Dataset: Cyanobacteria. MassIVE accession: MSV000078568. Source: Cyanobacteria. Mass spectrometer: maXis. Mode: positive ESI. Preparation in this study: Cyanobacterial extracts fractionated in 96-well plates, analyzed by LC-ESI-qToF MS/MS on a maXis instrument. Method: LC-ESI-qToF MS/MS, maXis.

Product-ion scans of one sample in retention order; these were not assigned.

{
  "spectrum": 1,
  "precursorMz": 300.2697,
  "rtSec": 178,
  "Mz": [123.1206, 137.0264, 140.1427, 141.1459, 158.9608, 184.1723, 190.0036, 205.9723, 220.9345, 221.0881, 221.9532, 235.1311, 235.1677, 238.9493, 239.2356, 240.9849, 247.1753, 250.9320, 261.0842, 263.7315, 268.0608, 274.0575, 278.1552, 281.0707, 291.7652, 298.2090, 298.2571, 298.3121],
  "I": [47, 60, 95, 52, 49, 52, 59, 51, 39, 60, 59, 67, 49, 49, 47, 100, 53, 67, 56, 52, 55, 53, 73, 76, 53, 55, 52, 56]
}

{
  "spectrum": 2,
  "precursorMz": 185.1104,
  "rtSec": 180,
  "Mz": [97.9672, 110.1362, 112.9657, 114.9550, 118.9451, 127.0948, 129.9805, 133.9773, 141.9596, 143.9630, 144.9906, 145.1024, 145.9292, 146.1036, 147.0856, 147.9922, 148.9817, 151.0759, 155.0453, 159.9713, 161.1060, 161.9686, 163.1140, 163.9395, 165.0558, 166.9925, 174.0956, 179.0359],
  "I": [100, 25, 25, 43, 27, 49, 25, 26, 51, 46, 30, 76, 32, 26, 28, 38, 30, 26, 27, 26, 42, 34, 75, 43, 34, 33, 27, 29]
}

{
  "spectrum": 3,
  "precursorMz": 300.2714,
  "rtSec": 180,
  "Mz": [101.1211, 131.9759, 140.1420, 179.9665, 189.0664, 197.9731, 209.1465, 259.0395, 263.7279, 264.2339, 275.1953, 281.9088, 285.1396, 290.1796, 292.2583],
  "I": [27, 29, 75, 25, 31, 24, 100, 33, 27, 31, 32, 24, 26, 35, 31]
}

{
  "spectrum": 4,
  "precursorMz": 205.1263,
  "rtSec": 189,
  "Mz": [60.0259, 105.9550, 119.0903, 123.0542, 126.0574, 137.1427, 142.9532, 146.9599, 151.0366, 154.9931, 160.0515, 162.9717, 163.1154, 163.9604, 163.9987, 164.0700, 164.9636, 167.0382, 170.0745, 171.1117, 176.1185, 178.1194, 179.1225, 180.9854, 196.1351, 202.9750],
  "I": [6, 7, 6, 6, 10, 9, 7, 7, 8, 7, 8, 22, 9, 9, 7, 9, 7, 10, 7, 6, 6, 100, 17, 7, 23, 6]
}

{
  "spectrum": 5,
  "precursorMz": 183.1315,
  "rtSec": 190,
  "Mz": [78.0765, 88.9892, 93.0680, 97.9702, 98.9651, 98.9829, 99.0641, 101.0011, 102.9988, 113.9619, 114.9609, 115.0548, 127.0183, 127.0935, 140.9518, 141.0182, 141.9596, 143.9620, 143.9953, 144.9858, 145.1065, 156.1371, 158.9553, 159.9713, 161.9661, 163.1142, 168.9604, 172.0428],
  "I": [10, 10, 10, 11, 10, 16, 10, 10, 9, 10, 10, 10, 10, 31, 11, 14, 29, 10, 10, 11, 17, 100, 10, 17, 12, 25, 11, 10]
}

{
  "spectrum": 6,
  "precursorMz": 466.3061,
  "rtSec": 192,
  "Mz": [199.1462, 209.1293, 211.1471, 227.1454, 237.1642, 241.1967, 319.2426, 337.2518, 338.2553, 412.2837, 413.2884, 430.2974, 431.2988, 448.3065, 449.3092],
  "I": [7, 5, 6, 5, 4, 4, 4, 17, 5, 100, 33, 50, 17, 12, 9]
}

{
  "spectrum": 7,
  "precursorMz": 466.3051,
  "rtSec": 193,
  "Mz": [158.0811, 213.1606, 227.1458, 337.2510, 338.2553, 412.2826, 413.2885, 414.2847, 430.2939, 431.2960, 432.2971, 448.3062, 449.3098],
  "I": [6, 4, 5, 22, 5, 100, 26, 5, 81, 22, 6, 16, 10]
}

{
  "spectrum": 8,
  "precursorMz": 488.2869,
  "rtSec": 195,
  "Mz": [106.0698, 128.9500, 144.0740, 174.0298, 176.9989, 205.9092, 216.1001, 216.9289, 235.1675, 340.9648, 369.9014, 392.0825, 394.2610, 412.0237, 413.2658, 420.2293, 430.2877, 431.2947, 432.2967, 446.3863, 448.2995, 462.9587, 465.6865, 470.2840, 471.3017, 476.2648, 476.7949, 485.7925],
  "I": [29, 27, 26, 26, 36, 31, 30, 31, 28, 29, 29, 27, 27, 29, 57, 29, 45, 46, 42, 32, 41, 29, 31, 100, 84, 31, 27, 30]
}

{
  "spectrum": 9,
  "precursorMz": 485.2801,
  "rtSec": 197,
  "Mz": [104.9863, 140.9591, 143.0844, 158.0840, 209.1293, 246.9657, 269.0752, 276.1571, 277.1933, 287.1530, 397.2389, 405.2245, 412.3191, 413.2693, 421.8224, 424.0984, 431.2762, 448.3195, 462.8735, 468.3149, 470.2875, 471.2917, 483.3542],
  "I": [73, 58, 63, 74, 69, 69, 60, 76, 73, 98, 71, 63, 60, 79, 69, 69, 63, 66, 65, 60, 100, 79, 69]
}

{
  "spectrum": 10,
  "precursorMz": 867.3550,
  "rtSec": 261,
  "Mz": [135.0543, 226.9516, 345.2046, 350.1405, 374.7290, 416.2687, 437.1994, 450.5255, 453.1664, 453.2333, 454.1674, 454.2169, 455.1678, 671.0615, 692.9702, 702.6927, 706.3636, 725.7609, 728.4793, 728.6754, 753.9606, 761.7083, 771.1860, 775.7416, 801.3505, 803.0811, 805.2655, 832.5071],
  "I": [7, 14, 7, 6, 7, 6, 21, 7, 100, 8, 50, 6, 13, 8, 10, 7, 7, 6, 6, 7, 7, 7, 7, 7, 8, 7, 8, 7]
}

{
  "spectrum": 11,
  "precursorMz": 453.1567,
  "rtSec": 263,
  "Mz": [188.9075, 199.2015, 225.1132, 284.8705, 315.9071, 408.8502, 442.8943],
  "I": [87, 100, 74, 80, 67, 78, 81]
}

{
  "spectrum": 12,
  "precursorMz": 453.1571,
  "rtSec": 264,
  "Mz": [246.8841, 313.2067, 345.3672, 370.0201, 451.3115],
  "I": [72, 78, 100, 90, 96]
}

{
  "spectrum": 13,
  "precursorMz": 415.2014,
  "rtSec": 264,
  "Mz": [91.0589, 99.9874, 107.9682, 116.1332, 118.1128, 119.0852, 120.0891, 120.9175, 133.0669, 135.0779, 136.0494, 147.0612, 177.0174, 192.9448, 276.9380, 281.1376, 300.8819, 309.8972, 310.8861, 326.8575, 334.9167, 349.2620, 369.8746, 378.9287, 412.9171, 413.2730],
  "I": [7, 8, 8, 6, 7, 100, 19, 6, 5, 16, 10, 8, 7, 6, 9, 11, 8, 8, 6, 7, 8, 10, 8, 6, 7, 8]
}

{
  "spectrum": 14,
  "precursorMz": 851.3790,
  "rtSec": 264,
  "Mz": [437.1943, 438.1989, 439.2025, 568.7556, 585.7362, 637.6539, 674.2568, 676.7916, 698.6719, 713.6452, 757.9992, 765.2169, 800.7081, 807.9617, 809.0031],
  "I": [100, 34, 13, 6, 6, 6, 6, 6, 6, 6, 6, 6, 8, 5, 8]
}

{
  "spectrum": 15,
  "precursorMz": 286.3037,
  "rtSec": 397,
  "Mz": [140.9540, 158.0908, 174.9655, 197.1362, 216.9901, 231.1554, 244.9392, 245.9277, 255.0310, 256.9098, 268.1970, 283.2800, 284.2940],
  "I": [32, 41, 46, 39, 33, 32, 36, 32, 32, 35, 33, 32, 100]
}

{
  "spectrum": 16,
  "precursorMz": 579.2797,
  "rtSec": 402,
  "Mz": [178.0594, 235.0328, 290.9151, 301.1392, 302.1389, 303.9134, 309.8267, 344.9562, 376.8680, 512.8276, 576.3939],
  "I": [6, 7, 7, 100, 29, 6, 6, 7, 4, 8, 6]
}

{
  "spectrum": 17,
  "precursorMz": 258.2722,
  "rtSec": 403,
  "Mz": [100.0750, 122.0606, 143.1082, 149.0686, 164.9817, 178.9857, 188.0988, 188.9897, 207.1909, 234.9723, 239.0200, 239.2323, 240.2662, 240.2925, 240.9996, 242.1349, 256.2640, 256.2999],
  "I": [21, 17, 15, 17, 14, 13, 22, 18, 16, 15, 13, 15, 39, 14, 15, 14, 46, 100]
}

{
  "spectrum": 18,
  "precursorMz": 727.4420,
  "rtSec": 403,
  "Mz": [135.0508, 262.1013, 301.1328, 302.1400, 320.1525, 400.3709, 401.2197, 445.2518, 446.1342, 506.0362, 508.7980, 518.8002, 551.8052, 590.9990, 631.2922, 721.5474],
  "I": [96, 88, 76, 80, 94, 100, 84, 71, 76, 71, 76, 71, 76, 78, 90, 96]
}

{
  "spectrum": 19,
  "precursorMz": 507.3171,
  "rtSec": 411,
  "Mz": [158.9652, 218.0731, 239.1392, 243.1201, 256.2591, 258.2768, 375.2020, 381.1823, 392.8543, 421.2220, 429.3102, 455.0347, 466.1535],
  "I": [60, 60, 65, 70, 81, 65, 67, 51, 63, 100, 59, 70, 62]
}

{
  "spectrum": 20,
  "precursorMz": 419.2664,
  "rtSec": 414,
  "Mz": [129.9847, 130.9145, 155.0673, 268.8689, 288.9190, 293.1416, 297.2707, 319.1621, 350.1027, 380.0022],
  "I": [61, 61, 74, 61, 67, 60, 70, 100, 63, 77]
}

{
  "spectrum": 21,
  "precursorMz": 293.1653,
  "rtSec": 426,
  "Mz": [90.9771, 158.9613, 160.1311, 179.9316, 181.0451, 205.0189, 226.9490, 246.1152, 247.9390, 278.2775, 282.8516, 291.1907, 291.2617],
  "I": [39, 100, 35, 36, 36, 35, 19, 30, 31, 29, 31, 83, 44]
}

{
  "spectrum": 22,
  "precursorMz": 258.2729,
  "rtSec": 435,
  "Mz": [98.1055, 109.1045, 119.0838, 137.0937, 142.9913, 149.0690, 158.9229, 166.9867, 176.9908, 178.9937, 182.9100, 189.1604, 228.0642, 234.9415, 242.2740, 256.2591, 256.3010],
  "I": [46, 39, 28, 33, 28, 30, 35, 34, 35, 39, 31, 25, 31, 34, 32, 100, 22]
}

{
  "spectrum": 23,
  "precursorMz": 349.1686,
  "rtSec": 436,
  "Mz": [104.1213, 177.0838, 235.1263, 243.1364, 270.3206, 277.1801, 315.2039, 328.9157, 347.1824, 347.2495],
  "I": [96, 71, 67, 100, 71, 73, 78, 86, 82, 100]
}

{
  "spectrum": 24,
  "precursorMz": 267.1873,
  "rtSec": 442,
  "Mz": [107.9493, 156.1172, 173.0093, 178.9526, 180.9444, 182.0250, 206.1200, 229.8496, 239.8352, 248.9768, 249.1150, 251.1994, 258.1743, 265.0927, 265.1413, 267.1896],
  "I": [23, 15, 17, 16, 15, 22, 17, 16, 15, 16, 17, 30, 18, 15, 25, 100]
}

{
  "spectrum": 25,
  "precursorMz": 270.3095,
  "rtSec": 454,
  "Mz": [97.1008, 111.0739, 118.9688, 155.1196, 162.9681, 194.9684, 198.9572, 213.9549, 223.1942, 229.2150, 230.2065, 230.2474, 252.2109, 268.2985],
  "I": [94, 83, 87, 100, 85, 81, 89, 89, 94, 96, 98, 64, 66, 81]
}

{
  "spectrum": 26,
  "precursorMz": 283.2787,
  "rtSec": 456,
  "Mz": [92.9718, 151.1099, 215.9594, 237.1830, 258.0309, 281.2737],
  "I": [95, 90, 95, 85, 100, 88]
}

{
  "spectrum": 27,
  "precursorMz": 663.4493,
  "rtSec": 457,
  "Mz": [158.9675, 226.9489, 265.9659, 287.0751, 326.8969, 397.3058, 410.8850, 440.2174, 460.8581, 466.8300, 511.2518, 525.3165, 531.8878, 593.2941, 610.8264, 630.4716, 631.3715],
  "I": [50, 100, 30, 25, 24, 28, 23, 24, 32, 24, 25, 25, 24, 26, 23, 23, 24]
}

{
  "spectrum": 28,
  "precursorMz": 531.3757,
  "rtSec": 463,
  "Mz": [107.9641, 136.0564, 141.0748, 156.9544, 158.9623, 226.9468, 242.9128, 243.9459, 327.9307, 330.9110, 344.8089, 345.2378, 351.9117, 379.0799, 379.8553, 397.9371, 430.8964, 448.1331, 463.1900, 495.2941, 500.4947, 507.9002, 522.2283, 529.2244, 529.3444],
  "I": [62, 82, 72, 72, 70, 75, 67, 72, 58, 63, 65, 77, 63, 65, 67, 73, 60, 70, 73, 83, 68, 62, 60, 63, 100]
}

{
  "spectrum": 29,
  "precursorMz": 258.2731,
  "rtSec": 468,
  "Mz": [107.9620, 111.1200, 133.1055, 135.0483, 143.0104, 151.1160, 166.9945, 175.1501, 178.9914, 180.9825, 184.9725, 190.0034, 197.1561, 202.2130, 206.1120, 212.1536, 215.2014, 222.8701, 240.2747, 241.8901, 256.2663, 256.3044],
  "I": [68, 47, 51, 54, 60, 51, 59, 60, 83, 46, 59, 50, 68, 46, 54, 74, 95, 68, 53, 54, 100, 58]
}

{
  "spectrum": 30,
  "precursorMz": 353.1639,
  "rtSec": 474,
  "Mz": [90.9599, 123.0827, 124.0806, 167.1228, 171.2130, 183.9529, 186.0564, 189.0159, 190.0182, 267.1027, 268.2391, 271.0943, 272.0974, 289.1116, 290.8911, 293.2620, 295.2902, 297.2841, 300.9225, 305.0905, 312.2028, 312.2907, 313.2877, 314.2930, 331.2956, 331.3412, 332.3098, 338.3463],
  "I": [5, 5, 5, 4, 5, 5, 5, 43, 12, 5, 6, 100, 9, 5, 5, 5, 5, 5, 6, 5, 6, 5, 16, 7, 7, 6, 5, 6]
}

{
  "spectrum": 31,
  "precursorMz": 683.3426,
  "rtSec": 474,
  "Mz": [49.0480, 171.0035, 189.0148, 190.0179, 222.0740, 250.2317, 255.7910, 271.0930, 272.1072, 308.0493, 349.1645, 351.2675, 353.1717, 354.1755, 355.1776, 355.2831, 356.1690, 395.1933, 420.8813, 479.8669, 530.4876, 566.3359, 643.0920, 680.5388],
  "I": [5, 5, 30, 5, 7, 6, 5, 19, 6, 5, 6, 6, 100, 14, 8, 5, 5, 5, 5, 6, 6, 7, 6, 7]
}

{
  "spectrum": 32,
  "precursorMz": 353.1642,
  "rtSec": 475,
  "Mz": [125.1249, 159.1386, 171.0035, 172.0135, 189.0140, 190.7940, 191.0195, 206.1288, 220.9366, 259.9173, 271.0936, 272.0950, 273.0954, 288.9260, 289.1025, 295.2853, 303.0915, 307.1593, 314.2896, 321.0891, 325.2432, 331.3015, 332.2296, 332.2950, 336.2433, 349.3241, 351.1461, 351.2990],
  "I": [4, 6, 14, 6, 27, 5, 6, 5, 8, 6, 100, 10, 5, 5, 5, 5, 4, 4, 4, 6, 5, 9, 7, 4, 5, 4, 5, 6]
}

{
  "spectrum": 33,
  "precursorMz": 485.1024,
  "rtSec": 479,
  "Mz": [107.9640, 183.1012, 207.0015, 235.1276, 243.9529, 245.0983, 247.1592, 306.8910, 370.2456, 380.4254, 385.2505, 392.8234, 467.3928, 481.4342, 482.3139, 482.4348, 482.8065],
  "I": [44, 43, 66, 82, 45, 62, 46, 50, 49, 43, 42, 48, 46, 43, 100, 44, 55]
}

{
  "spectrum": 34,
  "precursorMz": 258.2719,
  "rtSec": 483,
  "Mz": [198.9344, 256.2630],
  "I": [4, 100]
}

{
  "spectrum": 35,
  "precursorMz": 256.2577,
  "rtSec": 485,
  "Mz": [105.0288, 111.1135, 116.1094, 128.0787, 136.9817, 137.1285, 147.1117, 190.0770, 195.9056, 197.1305, 202.7876, 202.9775, 219.2063, 219.9141, 229.1292, 231.9275, 233.1598, 237.1872, 239.0501, 239.1547, 242.1621, 254.1606],
  "I": [69, 69, 61, 79, 87, 58, 66, 100, 65, 60, 79, 56, 71, 98, 90, 68, 63, 55, 60, 47, 56, 73]
}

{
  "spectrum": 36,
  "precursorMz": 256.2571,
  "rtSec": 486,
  "Mz": [51.9730, 102.0918, 111.1240, 116.1075, 151.1121, 166.9016, 168.9232, 178.9889, 188.9896, 195.0123, 201.2034, 202.9945, 231.9759, 236.1568, 240.2671, 248.1235],
  "I": [71, 51, 53, 44, 71, 53, 44, 81, 75, 62, 57, 57, 71, 59, 100, 56]
}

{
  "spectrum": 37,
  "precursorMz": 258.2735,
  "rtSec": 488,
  "Mz": [98.1034, 107.0828, 109.1065, 119.0836, 127.0716, 175.1446, 175.9542, 180.9848, 181.1643, 189.1590, 190.9749, 192.9445, 194.0159, 197.0188, 201.9835, 229.8378, 237.9805, 238.1494, 238.1893, 239.1948, 240.2665, 242.1467, 256.1574, 256.2617],
  "I": [10, 7, 8, 11, 11, 10, 7, 10, 8, 8, 6, 10, 10, 8, 11, 10, 8, 9, 8, 8, 7, 8, 10, 100]
}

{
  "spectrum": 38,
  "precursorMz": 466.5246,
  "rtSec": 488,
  "Mz": [107.9639, 135.0538, 243.2785, 243.9434, 247.0119, 264.9181, 277.1694, 339.1877, 351.8775, 353.2760, 354.2748, 354.3723, 359.1965, 381.2602, 400.3381, 429.1332, 433.2704, 449.3846, 457.8075],
  "I": [93, 61, 95, 89, 84, 82, 82, 82, 80, 80, 93, 82, 59, 82, 80, 89, 82, 84, 100]
}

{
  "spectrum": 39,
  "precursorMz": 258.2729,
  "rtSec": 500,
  "Mz": [55.0641, 76.9025, 134.0946, 149.0787, 158.9581, 175.1590, 178.9983, 188.9758, 189.1318, 199.1480, 214.9953, 219.1005, 241.1630, 252.9503, 256.1576, 256.2646],
  "I": [14, 19, 15, 17, 18, 14, 13, 14, 15, 14, 14, 14, 23, 14, 16, 100]
}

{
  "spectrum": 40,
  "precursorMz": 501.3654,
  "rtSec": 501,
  "Mz": [128.9565, 158.9603, 226.9505, 240.9218, 289.1727, 294.9435, 298.9992, 304.2534, 350.8925, 360.8839, 362.9261, 391.0381, 402.9548, 415.1924, 437.2027, 457.1349, 462.3371, 467.2891, 481.1151, 497.9767, 498.3010, 499.1722],
  "I": [15, 26, 100, 22, 15, 22, 16, 15, 17, 18, 15, 15, 19, 18, 15, 16, 15, 16, 15, 15, 18, 25]
}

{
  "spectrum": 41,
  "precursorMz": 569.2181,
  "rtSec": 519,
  "Mz": [226.9469, 226.9772, 228.2324, 235.1275, 243.9465, 277.1728, 284.9004, 294.9382, 313.1604, 322.8857, 350.9038, 352.9089, 352.9500, 354.2150, 362.9226, 363.0387, 363.1107, 368.1344, 374.9865, 418.2033, 430.9024, 456.7989, 466.5425, 478.8041, 533.3296, 562.2656, 566.8387, 567.2532],
  "I": [100, 28, 25, 25, 28, 28, 25, 38, 25, 28, 30, 25, 30, 26, 66, 26, 25, 30, 24, 30, 85, 24, 28, 29, 36, 31, 31, 23]
}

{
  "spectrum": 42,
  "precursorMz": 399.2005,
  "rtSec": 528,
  "Mz": [266.9698, 294.9009, 309.3542, 317.2563, 347.2153, 351.2659, 357.1595, 375.1758, 377.1445, 397.2918],
  "I": [77, 77, 100, 79, 83, 81, 81, 81, 79, 77]
}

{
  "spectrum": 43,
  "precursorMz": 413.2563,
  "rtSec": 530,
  "Mz": [107.0849, 113.0926, 123.1161, 128.9590, 145.1008, 147.1087, 149.1323, 150.1379, 164.0855, 164.1518, 171.0025, 175.1469, 177.1644, 215.1781, 229.2020, 255.9923, 271.2425, 276.9454, 293.2231, 294.2213, 298.9310, 353.2459, 354.2481, 355.2441, 371.1619, 371.2616, 372.1732, 394.2697],
  "I": [7, 9, 8, 7, 8, 9, 22, 8, 8, 8, 7, 9, 7, 7, 8, 8, 14, 8, 14, 7, 8, 100, 34, 12, 15, 9, 7, 7]
}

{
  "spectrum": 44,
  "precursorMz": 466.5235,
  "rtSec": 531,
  "Mz": [226.9474, 241.2683, 242.2879, 329.2367, 354.6839, 357.2015, 367.1923, 399.2115, 425.1807, 464.5446],
  "I": [66, 92, 58, 74, 100, 60, 79, 70, 70, 66]
}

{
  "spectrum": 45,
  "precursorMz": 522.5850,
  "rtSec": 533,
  "Mz": [176.9565, 211.2355, 240.1257, 263.1526, 264.9347, 282.2695, 288.9092, 317.9125, 319.9030, 376.8083, 413.2821, 452.7755, 479.3013, 485.0135, 487.7833, 519.2715, 519.3397, 519.4436, 519.5253],
  "I": [63, 62, 58, 57, 55, 63, 57, 69, 63, 58, 51, 68, 100, 57, 55, 51, 52, 55, 75]
}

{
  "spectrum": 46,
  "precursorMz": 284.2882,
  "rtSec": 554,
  "Mz": [116.9622, 142.1306, 143.9421, 145.9525, 153.1249, 155.9654, 158.1488, 162.1047, 172.1672, 174.0054, 211.1682, 213.2674, 222.1537, 227.0726, 228.2268, 238.7297, 240.1649, 244.8950, 247.2460, 250.1557, 265.2480, 268.3024, 274.7452, 277.2616, 282.1281, 282.2786],
  "I": [35, 37, 34, 41, 36, 40, 32, 50, 37, 38, 38, 52, 41, 37, 81, 33, 34, 45, 38, 39, 42, 100, 39, 45, 33, 54]
}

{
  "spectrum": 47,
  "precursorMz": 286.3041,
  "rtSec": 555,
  "Mz": [217.1186, 252.0324, 268.3007, 269.3058, 284.2940],
  "I": [6, 4, 6, 6, 100]
}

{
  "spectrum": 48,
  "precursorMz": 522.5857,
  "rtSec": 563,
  "Mz": [184.8882, 217.1393, 235.1240, 270.0447, 270.3126, 271.3238, 285.0209, 320.8655, 423.3264, 459.8149, 474.8353, 483.2035, 505.3719],
  "I": [54, 55, 61, 51, 41, 100, 50, 61, 50, 49, 47, 92, 63]
}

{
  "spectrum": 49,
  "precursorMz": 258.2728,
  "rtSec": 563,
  "Mz": [128.9654, 165.1652, 177.1678, 185.1371, 208.1386, 256.2639, 256.2995, 258.2768],
  "I": [7, 7, 7, 8, 5, 10, 9, 100]
}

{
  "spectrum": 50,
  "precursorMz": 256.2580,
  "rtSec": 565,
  "Mz": [97.1025, 110.1003, 157.0538, 178.9874, 187.0814, 188.0900, 238.2440, 242.1435],
  "I": [100, 76, 92, 83, 77, 70, 57, 79]
}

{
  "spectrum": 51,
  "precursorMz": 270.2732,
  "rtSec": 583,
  "Mz": [93.9648, 113.9875, 115.9809, 121.0970, 122.0517, 146.1022, 168.1875, 191.1821, 191.9976, 221.8580, 223.2060, 252.2608, 255.1617, 268.3016],
  "I": [94, 94, 100, 79, 73, 100, 73, 75, 87, 83, 89, 83, 67, 87]
}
